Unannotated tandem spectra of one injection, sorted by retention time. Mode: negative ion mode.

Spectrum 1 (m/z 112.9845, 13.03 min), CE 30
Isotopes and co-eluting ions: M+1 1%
67.7811;40 68.9945;100 74.1393;51 78.6393;36 84.1050;46

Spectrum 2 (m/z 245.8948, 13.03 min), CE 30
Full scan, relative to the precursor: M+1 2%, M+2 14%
61.9870;100 199.9013;41 245.8949;39

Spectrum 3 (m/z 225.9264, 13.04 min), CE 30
61.9870;100 225.9265;67

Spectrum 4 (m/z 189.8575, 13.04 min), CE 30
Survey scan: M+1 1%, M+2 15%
61.9870;16 143.8643;100 161.8750;44 189.8575;15

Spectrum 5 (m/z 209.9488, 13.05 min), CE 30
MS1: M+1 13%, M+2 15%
61.9870;100 209.9488;70

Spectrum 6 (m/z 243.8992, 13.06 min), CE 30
61.9870;100 103.9189;2 151.9134;2 197.9060;45 215.9197;2 243.8994;37

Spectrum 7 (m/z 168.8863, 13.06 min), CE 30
61.9870;10 122.8716;1 122.8931;100

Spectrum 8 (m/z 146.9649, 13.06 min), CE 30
61.9870;100

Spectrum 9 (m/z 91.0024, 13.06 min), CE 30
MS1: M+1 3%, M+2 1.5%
55.2592;93 81.3556;100

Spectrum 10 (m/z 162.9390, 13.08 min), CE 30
61.9870;100 95.0931;1 116.9195;2 119.0488;1

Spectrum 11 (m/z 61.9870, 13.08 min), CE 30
61.9870;100

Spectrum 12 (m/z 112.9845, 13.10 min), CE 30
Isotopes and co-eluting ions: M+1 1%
51.0513;59 68.9946;100 69.7388;70

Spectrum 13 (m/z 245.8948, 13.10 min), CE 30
61.9870;100 63.9913;1 149.9674;1 153.9082;1 199.8805;1 199.9013;40 245.8950;38

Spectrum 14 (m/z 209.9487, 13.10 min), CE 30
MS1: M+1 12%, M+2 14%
61.9870;100 209.9488;78

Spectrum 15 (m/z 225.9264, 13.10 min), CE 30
61.9870;100 225.9264;58

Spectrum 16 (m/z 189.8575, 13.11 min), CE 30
61.9870;16 143.8642;100 161.8750;52 189.8575;15

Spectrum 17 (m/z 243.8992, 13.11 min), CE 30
61.9870;100 151.9129;3 197.9060;43 215.9191;2 218.2775;2 243.8995;41

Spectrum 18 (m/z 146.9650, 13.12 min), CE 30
61.9871;100

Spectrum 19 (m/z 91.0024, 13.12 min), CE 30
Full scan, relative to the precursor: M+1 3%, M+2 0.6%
50.4419;100 50.9755;85 61.5346;100 72.1436;93 85.9460;96

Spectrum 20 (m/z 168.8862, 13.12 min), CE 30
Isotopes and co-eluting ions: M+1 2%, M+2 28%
61.9870;9 122.8717;1 122.8931;100

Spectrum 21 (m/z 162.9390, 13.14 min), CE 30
61.9870;100 98.1342;1 116.9192;2

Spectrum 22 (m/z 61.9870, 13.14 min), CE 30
61.9870;100

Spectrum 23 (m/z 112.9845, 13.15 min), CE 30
57.7250;56 68.9946;100 103.8904;58

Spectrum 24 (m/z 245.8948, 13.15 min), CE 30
61.9870;100 153.9075;1 199.9012;38 245.8948;38

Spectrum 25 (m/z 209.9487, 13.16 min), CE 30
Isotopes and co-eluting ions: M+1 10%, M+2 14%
61.9870;100 209.9487;74

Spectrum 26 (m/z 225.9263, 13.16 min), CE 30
61.9870;100 225.9265;61

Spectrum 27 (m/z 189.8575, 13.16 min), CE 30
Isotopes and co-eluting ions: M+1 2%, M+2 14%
61.9870;18 143.8643;100 161.8750;49 189.8576;15

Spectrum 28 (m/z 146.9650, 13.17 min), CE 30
61.9870;100

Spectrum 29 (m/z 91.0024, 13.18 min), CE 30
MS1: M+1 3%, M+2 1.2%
56.8556;95 70.3731;100

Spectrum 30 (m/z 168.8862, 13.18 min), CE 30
61.9871;10 122.8931;100

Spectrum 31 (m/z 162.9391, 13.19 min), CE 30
61.9870;100 116.9198;1

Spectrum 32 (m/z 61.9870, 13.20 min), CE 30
61.9870;100

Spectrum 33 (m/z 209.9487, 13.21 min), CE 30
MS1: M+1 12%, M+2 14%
61.9870;100 209.9487;79

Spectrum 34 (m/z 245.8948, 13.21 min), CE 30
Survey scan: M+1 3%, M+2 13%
61.9870;100 153.9084;1 199.9012;36 245.8948;40

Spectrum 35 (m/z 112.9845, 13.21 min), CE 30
60.4352;69 68.9944;100 92.5374;84 94.6582;80

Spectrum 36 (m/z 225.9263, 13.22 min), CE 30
61.9870;100 218.3327;1 225.9264;57

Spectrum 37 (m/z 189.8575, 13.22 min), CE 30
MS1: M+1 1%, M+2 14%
61.9871;17 143.8643;100 161.8750;55 189.8577;17

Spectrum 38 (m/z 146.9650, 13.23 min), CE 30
61.9870;100

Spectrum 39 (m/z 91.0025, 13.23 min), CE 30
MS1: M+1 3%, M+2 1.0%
52.6106;95 58.4648;84 63.5020;100 78.7816;91

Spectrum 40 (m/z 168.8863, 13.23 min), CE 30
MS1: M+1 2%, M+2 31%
61.9871;9 122.8931;100

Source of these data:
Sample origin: Arabidopsis thaliana
MS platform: Thermo Q Exactive HF hybrid Orbitrap
Run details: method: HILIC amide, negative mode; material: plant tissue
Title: Arabidopsis Nit1 knockout metabolomics
